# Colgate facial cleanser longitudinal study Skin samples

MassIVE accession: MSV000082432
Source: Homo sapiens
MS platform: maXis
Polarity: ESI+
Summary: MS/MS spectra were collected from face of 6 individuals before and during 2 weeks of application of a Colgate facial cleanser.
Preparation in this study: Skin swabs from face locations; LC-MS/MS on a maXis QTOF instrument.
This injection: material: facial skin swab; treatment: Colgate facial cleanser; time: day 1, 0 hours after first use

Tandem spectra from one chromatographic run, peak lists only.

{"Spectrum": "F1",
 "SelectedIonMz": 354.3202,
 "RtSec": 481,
 "mz": [354.316, 331.303, 313.296, 95.085, 131.094, 321.277, 295.158, 308.269, 297.240, 292.270, 117.067, 307.275, 147.085, 335.298, 217.036, 273.268, 339.296, 237.099, 332.296, 99.064, 165.093, 181.080],
 "RelativeIntensity": [100, 83, 28, 18, 18, 17, 15, 15, 14, 14, 13, 13, 12, 12, 11, 11, 11, 11, 11, 11, 10, 10]}

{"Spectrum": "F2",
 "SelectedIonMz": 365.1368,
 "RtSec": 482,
 "mz": [365.139, 363.286, 363.332, 305.190, 195.099, 280.163, 263.203, 363.217, 225.182, 241.202, 109.099, 147.112, 247.095, 307.154, 331.141, 99.118, 217.039, 305.127, 305.983],
 "RelativeIntensity": [100, 13, 8, 6, 6, 5, 5, 5, 5, 5, 4, 4, 4, 4, 4, 3, 3, 2, 2]}

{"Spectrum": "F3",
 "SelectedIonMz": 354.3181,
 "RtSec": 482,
 "mz": [331.304, 354.318, 313.297, 332.314, 291.272, 307.268, 352.201, 308.271, 121.099, 96.089, 93.072, 350.312, 223.095, 137.134, 135.087, 155.144, 279.247, 253.140, 271.239, 162.136, 165.117, 90.054],
 "RelativeIntensity": [100, 73, 48, 34, 28, 28, 27, 26, 25, 23, 22, 22, 22, 21, 20, 20, 19, 19, 19, 19, 18, 16]}

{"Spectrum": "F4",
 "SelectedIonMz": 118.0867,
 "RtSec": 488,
 "mz": [118.086, 79.371],
 "RelativeIntensity": [100, 7]}

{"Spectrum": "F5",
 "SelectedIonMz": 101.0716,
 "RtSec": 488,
 "mz": [101.071, 100.106, 101.232],
 "RelativeIntensity": [100, 15, 8]}

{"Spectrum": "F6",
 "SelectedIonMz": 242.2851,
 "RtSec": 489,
 "mz": [242.286, 126.053, 123.075, 174.104],
 "RelativeIntensity": [100, 8, 7, 3]}

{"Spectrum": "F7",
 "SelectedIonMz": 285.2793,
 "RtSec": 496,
 "mz": [285.283, 89.058, 109.105, 117.094, 253.083, 240.224, 249.146, 261.901, 226.207, 269.220, 267.196, 124.162],
 "RelativeIntensity": [100, 18, 18, 14, 11, 11, 11, 9, 9, 7, 7, 4]}

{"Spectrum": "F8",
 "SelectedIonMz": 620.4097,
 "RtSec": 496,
 "mz": [620.409, 177.113, 618.444, 617.926, 475.993, 133.087, 617.431, 540.004, 311.952, 609.420, 287.947, 375.203, 569.300, 223.106, 319.183, 253.289, 483.279, 231.122, 333.183, 179.121, 167.109, 173.092],
 "RelativeIntensity": [100, 10, 7, 7, 4, 4, 4, 3, 3, 3, 3, 3, 2, 2, 2, 2, 2, 2, 2, 2, 2, 2]}

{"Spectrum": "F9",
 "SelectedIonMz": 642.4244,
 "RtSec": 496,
 "mz": [642.429, 109.064, 113.135, 284.267, 639.447, 261.167, 317.171, 345.204, 125.096, 254.141, 278.194, 639.568, 562.358, 235.209, 242.282, 283.177, 624.500, 195.062, 249.147, 357.275, 177.096, 128.076],
 "RelativeIntensity": [100, 90, 77, 76, 76, 68, 64, 64, 60, 58, 57, 57, 56, 54, 53, 52, 52, 52, 52, 52, 50, 49]}

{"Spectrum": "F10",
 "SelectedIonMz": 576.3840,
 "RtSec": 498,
 "mz": [576.388, 133.084, 573.901, 573.423, 421.245, 89.061, 177.116, 134.090, 221.143, 574.416, 321.161, 239.147, 133.104, 380.786, 297.212, 195.118, 358.777, 254.144, 163.117, 259.213, 307.666, 135.090],
 "RelativeIntensity": [100, 11, 7, 7, 7, 5, 5, 5, 5, 5, 4, 4, 4, 4, 3, 3, 3, 3, 3, 3, 3, 3]}

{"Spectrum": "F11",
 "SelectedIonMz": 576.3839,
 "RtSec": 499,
 "mz": [576.386, 177.117, 239.147, 574.417, 275.166, 188.101, 565.398, 333.198, 573.412, 147.077, 321.164, 243.116, 161.120, 573.917, 89.059, 111.088, 341.339, 551.444, 557.445, 183.095, 336.264, 569.302],
 "RelativeIntensity": [100, 18, 16, 11, 11, 10, 10, 10, 9, 8, 8, 8, 8, 7, 7, 7, 7, 7, 7, 7, 7, 7]}

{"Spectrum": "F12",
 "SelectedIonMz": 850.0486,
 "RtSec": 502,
 "mz": [808.003, 808.999, 675.983, 175.137, 471.970, 563.960, 373.202, 431.970, 847.571, 173.122, 297.186, 750.536, 203.184, 233.989, 319.951, 245.936, 175.117, 524.945, 533.329, 636.968, 229.929, 469.200],
 "RelativeIntensity": [100, 25, 16, 11, 10, 9, 9, 8, 8, 7, 7, 7, 7, 7, 7, 7, 6, 6, 6, 6, 6, 6]}

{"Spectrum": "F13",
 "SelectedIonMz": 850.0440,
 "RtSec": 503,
 "mz": [807.999, 850.037, 675.987, 808.991, 809.030, 847.590, 469.289, 563.958, 543.959, 846.612, 471.977, 319.928, 655.971, 368.977, 831.613, 423.350, 299.931, 163.117, 487.343, 383.206, 515.384, 470.293],
 "RelativeIntensity": [100, 36, 25, 18, 17, 15, 13, 12, 12, 10, 8, 8, 7, 7, 6, 6, 6, 6, 5, 5, 5, 5]}

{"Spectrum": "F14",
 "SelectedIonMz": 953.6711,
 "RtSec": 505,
 "mz": [953.676, 233.118, 489.357, 275.090, 507.360, 289.200, 98.112, 177.167, 490.352, 950.636, 545.385, 904.484, 933.733, 177.114, 492.341, 865.597, 547.398, 371.151, 459.240, 951.735, 491.372, 951.668],
 "RelativeIntensity": [100, 6, 4, 2, 2, 2, 2, 2, 2, 2, 2, 2, 2, 2, 2, 2, 2, 2, 2, 2, 2, 2]}

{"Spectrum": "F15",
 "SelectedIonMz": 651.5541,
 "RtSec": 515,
 "mz": [651.552, 337.108, 649.472, 649.407, 648.443, 649.549, 108.086, 223.175, 345.205, 293.044, 285.245, 455.272, 165.161, 353.102, 368.101, 131.091, 95.050, 297.183, 290.212, 420.341, 631.429, 648.308],
 "RelativeIntensity": [100, 7, 5, 3, 3, 3, 2, 2, 2, 2, 2, 2, 2, 2, 2, 2, 2, 2, 2, 2, 2, 2]}

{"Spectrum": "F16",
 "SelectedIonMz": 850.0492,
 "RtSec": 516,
 "mz": [807.997, 850.044, 533.384, 808.994, 675.979, 227.928, 228.905, 846.574, 847.542, 337.224, 223.064, 409.169, 337.106, 847.609, 413.343, 225.055, 341.218, 808.090, 297.928, 319.936, 451.953, 279.174],
 "RelativeIntensity": [100, 38, 15, 15, 13, 8, 6, 6, 5, 5, 5, 5, 5, 4, 4, 4, 4, 4, 4, 4, 4, 4]}

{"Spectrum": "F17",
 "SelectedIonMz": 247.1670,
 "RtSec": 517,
 "mz": [124.086, 247.170, 189.118, 175.117, 207.130, 193.126, 206.149],
 "RelativeIntensity": [100, 52, 27, 24, 22, 15, 14]}

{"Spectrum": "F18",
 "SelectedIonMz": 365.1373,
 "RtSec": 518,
 "mz": [365.139, 363.258, 363.216, 239.167, 179.109, 363.186, 263.163, 347.214, 137.133, 195.142, 115.081, 347.307, 349.264, 307.165, 129.087, 291.235, 187.114, 207.105, 251.095, 148.111, 166.046],
 "RelativeIntensity": [100, 6, 4, 4, 4, 3, 3, 3, 3, 3, 3, 2, 2, 2, 2, 2, 2, 2, 2, 1, 1]}

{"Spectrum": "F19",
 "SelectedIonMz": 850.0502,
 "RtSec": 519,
 "mz": [807.999, 850.050, 675.974, 808.998, 533.382, 563.970, 359.952, 244.928, 272.207, 583.973, 228.906, 655.986, 181.054, 348.983, 236.156, 319.179, 684.654, 263.194, 310.972, 429.108, 423.249, 137.058],
 "RelativeIntensity": [100, 23, 19, 18, 8, 6, 5, 5, 5, 5, 4, 4, 4, 4, 4, 4, 4, 3, 3, 3, 3, 3]}

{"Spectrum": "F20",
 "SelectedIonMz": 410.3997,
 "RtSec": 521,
 "mz": [410.403, 393.377, 351.209, 126.037, 140.958, 197.132, 392.411, 297.234, 392.319, 181.161, 301.272, 231.139, 257.043, 131.068, 394.379, 408.368, 342.288, 207.186, 408.313, 134.119, 164.826, 331.082],
 "RelativeIntensity": [100, 23, 11, 9, 8, 8, 8, 7, 7, 5, 5, 5, 5, 5, 5, 5, 4, 4, 3, 3, 3, 1]}

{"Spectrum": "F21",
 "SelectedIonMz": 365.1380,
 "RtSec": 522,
 "mz": [365.137, 107.089, 87.045, 347.165, 141.081, 280.904, 181.081, 363.382, 219.219, 331.184, 167.141, 363.280, 363.352, 321.307, 171.143, 193.193, 363.216, 334.309, 363.244, 321.757, 300.215, 153.162],
 "RelativeIntensity": [100, 15, 12, 12, 10, 10, 9, 8, 7, 7, 7, 6, 6, 6, 5, 5, 5, 5, 3, 3, 3, 2]}

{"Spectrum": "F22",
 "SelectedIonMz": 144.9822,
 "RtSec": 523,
 "mz": [144.985, 121.968, 103.956, 123.969, 101.021, 104.114],
 "RelativeIntensity": [100, 59, 21, 11, 8, 8]}

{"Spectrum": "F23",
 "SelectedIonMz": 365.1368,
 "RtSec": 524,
 "mz": [365.140, 363.219, 237.122, 309.146, 171.168, 277.176, 363.171, 255.088, 235.121, 197.082, 113.094, 321.312, 221.126, 225.042, 329.047, 243.107, 294.844, 332.311, 329.312],
 "RelativeIntensity": [100, 13, 11, 11, 9, 7, 7, 7, 7, 6, 5, 5, 4, 4, 4, 2, 2, 2, 1]}

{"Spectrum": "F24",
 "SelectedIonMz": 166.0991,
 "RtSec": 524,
 "mz": [166.101, 149.135, 97.100, 142.912],
 "RelativeIntensity": [100, 26, 23, 4]}

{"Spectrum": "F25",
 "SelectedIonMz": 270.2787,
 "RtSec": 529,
 "mz": [151.110, 251.240, 163.152, 213.113, 83.086, 213.081, 195.140, 226.070],
 "RelativeIntensity": [100, 95, 69, 69, 65, 57, 30, 25]}

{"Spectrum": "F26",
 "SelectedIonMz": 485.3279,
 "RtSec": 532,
 "mz": [465.444, 464.436, 153.093, 250.254, 358.334, 269.257, 236.231, 121.062, 265.271, 428.374, 403.346, 238.250, 317.087, 358.824, 468.317, 111.119, 364.288, 87.041, 237.123, 237.241, 264.264, 335.363],
 "RelativeIntensity": [100, 84, 65, 54, 54, 54, 52, 44, 43, 43, 41, 40, 37, 37, 37, 37, 37, 36, 36, 35, 35, 33]}

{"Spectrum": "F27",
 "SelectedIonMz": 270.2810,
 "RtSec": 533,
 "mz": [253.134, 251.129, 153.092, 181.123, 111.115, 218.153, 209.112],
 "RelativeIntensity": [100, 80, 74, 73, 69, 57, 46]}

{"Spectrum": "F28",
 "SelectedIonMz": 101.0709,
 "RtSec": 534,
 "mz": [101.070],
 "RelativeIntensity": [100]}

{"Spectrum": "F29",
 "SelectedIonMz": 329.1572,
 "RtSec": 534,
 "mz": [282.124, 197.073, 311.183, 123.081, 255.121, 325.294, 201.203, 265.219, 291.195, 283.159, 233.187, 253.180, 193.141, 78.893, 79.070],
 "RelativeIntensity": [100, 96, 94, 90, 87, 70, 68, 68, 65, 64, 61, 44, 33, 29, 29]}

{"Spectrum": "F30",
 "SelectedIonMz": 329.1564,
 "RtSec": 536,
 "mz": [97.067, 327.159, 289.108, 251.126, 202.165, 207.127, 283.149, 83.084, 293.250, 327.250, 291.201, 249.113, 181.086, 325.724, 197.134],
 "RelativeIntensity": [100, 62, 58, 56, 54, 53, 51, 47, 40, 40, 39, 36, 29, 17, 12]}

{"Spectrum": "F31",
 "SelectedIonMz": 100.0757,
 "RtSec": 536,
 "mz": [100.076, 99.081],
 "RelativeIntensity": [100, 20]}

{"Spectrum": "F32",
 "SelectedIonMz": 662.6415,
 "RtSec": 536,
 "mz": [662.641, 280.266, 551.330, 266.252, 327.080, 237.242, 660.451, 157.125, 263.242, 97.067, 254.248, 644.626, 293.174, 215.161, 248.235, 117.094, 113.084, 195.151, 139.074, 219.166, 293.197, 396.413],
 "RelativeIntensity": [100, 32, 23, 20, 18, 17, 15, 14, 14, 14, 12, 12, 12, 11, 11, 11, 11, 11, 11, 11, 11, 10]}

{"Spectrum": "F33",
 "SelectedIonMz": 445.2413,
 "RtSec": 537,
 "mz": [445.239, 443.331, 99.041, 193.197, 128.114, 269.120, 157.127, 243.140, 231.202, 382.130, 183.143, 209.116, 399.246, 429.079, 425.438, 430.085, 443.233, 443.264, 251.179, 242.217, 398.091, 400.244],
 "RelativeIntensity": [100, 56, 44, 36, 35, 34, 33, 27, 26, 25, 25, 25, 24, 22, 18, 18, 17, 17, 15, 14, 13, 13]}

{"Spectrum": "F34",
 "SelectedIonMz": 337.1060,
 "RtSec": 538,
 "mz": [337.104, 335.170, 113.059, 273.258, 291.273, 145.111, 153.127, 277.140, 222.120, 303.307, 149.132, 254.251, 187.141, 279.025, 321.304, 139.076, 255.248, 335.258, 293.287, 128.109, 255.226, 247.202],
 "RelativeIntensity": [100, 15, 15, 11, 11, 10, 9, 9, 8, 8, 8, 7, 7, 7, 6, 6, 6, 6, 6, 5, 5, 5]}

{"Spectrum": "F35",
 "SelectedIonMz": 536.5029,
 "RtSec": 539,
 "mz": [282.281, 536.508, 298.283, 280.260, 299.305, 264.269, 283.285, 253.198, 284.277, 263.161, 518.494, 175.134, 291.117, 371.102, 177.164, 99.067, 176.137, 225.225, 234.167, 534.418, 298.229, 248.166],
 "RelativeIntensity": [100, 73, 61, 51, 29, 20, 17, 15, 14, 14, 14, 14, 14, 13, 13, 12, 12, 11, 11, 11, 10, 10]}

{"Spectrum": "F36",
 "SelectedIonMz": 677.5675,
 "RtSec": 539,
 "mz": [677.568, 675.486, 309.282, 253.214, 662.638, 175.133, 129.094, 165.092, 271.105, 117.095, 354.247, 215.169, 310.286, 675.418, 95.047, 135.118, 252.268, 309.164, 400.329, 419.280, 658.648, 258.118],
 "RelativeIntensity": [100, 9, 9, 7, 7, 6, 6, 6, 5, 5, 5, 4, 4, 4, 4, 4, 4, 4, 4, 4, 4, 4]}

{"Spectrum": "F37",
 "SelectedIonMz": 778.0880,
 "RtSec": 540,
 "mz": [693.991, 778.079, 561.971, 283.264, 736.026, 449.963, 87.042, 225.936, 284.270, 736.064, 737.049, 246.923, 541.971, 203.126, 310.127, 319.200, 235.204, 694.987, 205.121, 298.933, 117.093, 101.096],
 "RelativeIntensity": [100, 45, 37, 32, 29, 21, 18, 15, 15, 14, 14, 11, 11, 11, 10, 10, 10, 9, 9, 9, 9, 9]}

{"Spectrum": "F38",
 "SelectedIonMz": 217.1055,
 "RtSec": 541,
 "mz": [217.103, 189.108, 184.123, 178.068],
 "RelativeIntensity": [100, 15, 11, 8]}

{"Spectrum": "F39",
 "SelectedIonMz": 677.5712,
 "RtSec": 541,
 "mz": [677.570, 233.196, 675.488, 631.396, 297.275, 365.137, 83.060, 253.212, 662.643, 674.567, 97.065, 435.307, 264.850, 395.272, 130.061, 242.139, 261.175, 614.601, 291.223, 433.368, 309.278, 632.415],
 "RelativeIntensity": [100, 8, 7, 7, 6, 6, 6, 5, 5, 4, 4, 4, 4, 4, 4, 4, 4, 4, 4, 4, 3, 3]}

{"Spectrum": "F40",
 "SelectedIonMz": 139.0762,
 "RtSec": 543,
 "mz": [139.078, 138.100, 139.113],
 "RelativeIntensity": [100, 80, 28]}

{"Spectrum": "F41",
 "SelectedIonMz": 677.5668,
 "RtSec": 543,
 "mz": [677.567, 309.276, 253.216, 124.086, 291.225, 296.282, 175.107, 377.235, 675.513, 209.122, 359.224, 320.751, 295.176, 661.518, 227.197, 624.307, 549.391, 165.094, 361.230, 369.393, 460.349, 563.396],
 "RelativeIntensity": [100, 11, 8, 7, 7, 7, 6, 6, 6, 6, 6, 6, 5, 5, 5, 5, 5, 5, 5, 4, 4, 4]}

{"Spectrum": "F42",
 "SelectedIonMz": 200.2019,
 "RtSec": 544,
 "mz": [200.203, 177.957, 159.082],
 "RelativeIntensity": [100, 16, 15]}

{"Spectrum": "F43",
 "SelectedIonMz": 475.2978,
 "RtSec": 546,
 "mz": [363.170, 419.229, 98.984, 475.302, 251.049, 307.111, 252.053, 473.300, 420.229, 233.036, 473.342, 249.066, 308.116, 364.174, 127.069, 298.286, 205.097, 214.168, 199.098, 229.139, 455.230, 236.242],
 "RelativeIntensity": [100, 79, 61, 60, 59, 41, 40, 16, 13, 13, 13, 11, 11, 10, 10, 10, 10, 9, 8, 8, 8, 8]}

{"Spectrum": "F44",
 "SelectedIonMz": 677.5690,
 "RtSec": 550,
 "mz": [677.571, 213.179, 659.523, 391.211, 284.714, 135.122, 370.388, 170.129, 239.175, 251.259, 660.655, 220.145, 675.578, 227.105, 594.017, 117.091, 397.326, 459.374, 123.080, 454.427, 674.617, 266.249],
 "RelativeIntensity": [100, 5, 4, 4, 4, 4, 3, 3, 3, 3, 3, 3, 3, 3, 3, 3, 3, 3, 3, 3, 3, 3]}

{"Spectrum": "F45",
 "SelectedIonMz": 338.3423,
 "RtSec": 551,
 "mz": [338.345, 97.065, 153.130, 193.116, 123.116, 165.094, 184.170, 321.314, 201.083, 184.101, 225.118, 265.253, 321.030, 93.064, 321.161, 97.009, 307.257, 213.164],
 "RelativeIntensity": [100, 54, 38, 32, 31, 31, 29, 25, 25, 24, 24, 24, 23, 21, 21, 20, 20, 16]}

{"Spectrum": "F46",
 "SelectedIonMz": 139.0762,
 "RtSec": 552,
 "mz": [139.075, 111.084],
 "RelativeIntensity": [100, 32]}

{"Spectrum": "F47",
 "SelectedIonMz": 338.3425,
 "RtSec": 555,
 "mz": [338.337, 124.083, 159.115, 193.118, 121.099, 100.073, 321.316, 111.086, 303.311, 322.308, 319.209, 321.193, 257.926, 261.183, 291.191, 174.123],
 "RelativeIntensity": [100, 36, 27, 21, 21, 20, 19, 18, 18, 16, 16, 14, 13, 11, 8, 4]}

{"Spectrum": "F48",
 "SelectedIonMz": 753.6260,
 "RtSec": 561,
 "mz": [753.622, 284.269, 751.637, 283.260, 255.230, 750.644, 157.119, 732.651, 467.936, 269.247, 121.105, 175.128, 111.076, 158.130, 185.137, 366.125, 97.100, 497.385, 467.311, 337.258, 647.408, 295.154],
 "RelativeIntensity": [100, 10, 10, 9, 8, 7, 6, 6, 6, 6, 5, 4, 4, 4, 4, 4, 4, 4, 4, 4, 3, 3]}

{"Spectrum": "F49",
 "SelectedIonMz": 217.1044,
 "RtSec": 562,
 "mz": [217.105, 124.091],
 "RelativeIntensity": [100, 18]}

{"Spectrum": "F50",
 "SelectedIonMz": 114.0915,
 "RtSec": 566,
 "mz": [114.091, 113.097, 114.052, 114.252],
 "RelativeIntensity": [100, 14, 9, 5]}

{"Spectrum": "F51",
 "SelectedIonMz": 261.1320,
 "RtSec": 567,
 "mz": [261.132, 93.069, 170.995, 233.121, 125.099, 201.107, 207.120, 206.040],
 "RelativeIntensity": [100, 22, 22, 22, 21, 20, 6, 4]}

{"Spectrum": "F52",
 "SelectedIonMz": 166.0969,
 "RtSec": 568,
 "mz": [166.099, 124.084],
 "RelativeIntensity": [100, 33]}

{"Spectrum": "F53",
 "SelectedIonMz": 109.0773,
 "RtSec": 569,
 "mz": [109.075, 98.949],
 "RelativeIntensity": [100, 21]}

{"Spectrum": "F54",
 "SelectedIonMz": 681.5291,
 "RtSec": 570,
 "mz": [681.528, 679.460, 597.945, 678.571, 261.240, 158.123, 281.244, 312.336, 679.551, 679.596, 87.042, 94.075, 101.096, 177.133, 199.208, 175.135, 197.145, 233.171, 496.285, 168.120, 217.160, 297.932],
 "RelativeIntensity": [100, 9, 9, 8, 8, 7, 7, 7, 7, 7, 6, 6, 5, 5, 5, 5, 5, 5, 5, 5, 5, 5]}

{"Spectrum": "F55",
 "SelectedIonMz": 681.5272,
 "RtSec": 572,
 "mz": [681.523, 597.949, 233.172, 395.256, 678.574, 679.563, 171.139, 307.265, 99.078, 297.237, 175.132, 97.103, 247.945, 355.096, 123.112, 355.289, 365.142, 677.567, 418.406, 255.120, 660.525, 660.627],
 "RelativeIntensity": [100, 14, 9, 8, 7, 7, 6, 6, 6, 6, 6, 6, 5, 5, 5, 5, 5, 5, 5, 5, 5, 5]}

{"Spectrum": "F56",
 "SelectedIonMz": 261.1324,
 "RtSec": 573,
 "mz": [261.129, 109.067, 200.203, 165.164, 203.139],
 "RelativeIntensity": [100, 18, 18, 17, 3]}

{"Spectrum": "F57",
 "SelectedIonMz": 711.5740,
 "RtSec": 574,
 "mz": [711.578, 709.595, 708.551, 341.165, 223.170, 270.240, 271.248, 147.113, 455.333, 708.591, 175.135, 278.247, 176.135, 123.086, 389.296, 471.320, 453.363, 543.434, 117.092, 141.132, 183.122, 247.247],
 "RelativeIntensity": [100, 75, 8, 6, 6, 5, 5, 5, 4, 4, 4, 4, 4, 4, 4, 4, 4, 4, 3, 3, 3, 3]}

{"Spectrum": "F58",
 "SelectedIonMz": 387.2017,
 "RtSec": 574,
 "mz": [387.198, 385.260, 99.081, 185.084, 339.341, 326.018, 181.122, 98.988, 113.064, 255.123, 385.149, 169.085, 237.765, 370.257, 343.954],
 "RelativeIntensity": [100, 39, 23, 22, 21, 20, 19, 15, 14, 14, 13, 10, 6, 6, 3]}

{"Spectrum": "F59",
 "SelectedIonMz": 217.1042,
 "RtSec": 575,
 "mz": [217.107, 199.160, 144.071, 177.114],
 "RelativeIntensity": [100, 19, 11, 8]}

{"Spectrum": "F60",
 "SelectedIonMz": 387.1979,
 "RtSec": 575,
 "mz": [387.202, 385.255, 342.196, 100.111, 385.184, 199.145, 165.125, 332.227, 310.136, 357.265, 355.072, 166.130, 240.232, 231.171, 169.089, 357.043],
 "RelativeIntensity": [100, 64, 26, 24, 21, 18, 18, 17, 16, 15, 15, 12, 11, 11, 6, 4]}

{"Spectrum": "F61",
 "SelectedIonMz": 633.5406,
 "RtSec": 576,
 "mz": [633.544, 281.246, 631.596, 96.049, 475.364, 87.042, 133.082, 616.522, 125.060, 282.256, 177.138, 255.211, 359.291, 179.149, 292.159, 470.414, 365.296, 431.333, 177.088, 283.269, 313.164, 370.370],
 "RelativeIntensity": [100, 16, 6, 5, 5, 4, 4, 4, 4, 4, 4, 4, 4, 3, 3, 3, 3, 3, 3, 3, 3, 3]}

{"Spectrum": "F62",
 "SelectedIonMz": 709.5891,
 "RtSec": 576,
 "mz": [709.592, 283.264, 117.091, 255.237, 285.270, 175.132, 707.562, 252.235, 173.157, 312.294, 335.951, 176.134, 707.679, 143.107, 580.023, 352.222, 692.644, 174.956, 706.124, 479.368, 348.141, 295.939],
 "RelativeIntensity": [100, 12, 8, 8, 6, 6, 6, 4, 4, 3, 3, 3, 3, 3, 3, 3, 3, 3, 3, 3, 3, 2]}

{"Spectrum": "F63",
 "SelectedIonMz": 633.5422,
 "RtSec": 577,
 "mz": [633.544, 281.246, 253.216, 117.089, 338.230, 309.281, 299.141, 219.165, 631.533, 141.090, 203.107, 327.136, 282.230, 217.164, 541.415, 255.240, 349.230, 411.271, 617.516, 283.255, 449.218, 630.506],
 "RelativeIntensity": [100, 19, 5, 4, 4, 4, 4, 4, 3, 3, 3, 3, 3, 3, 3, 3, 3, 3, 3, 3, 3, 3]}
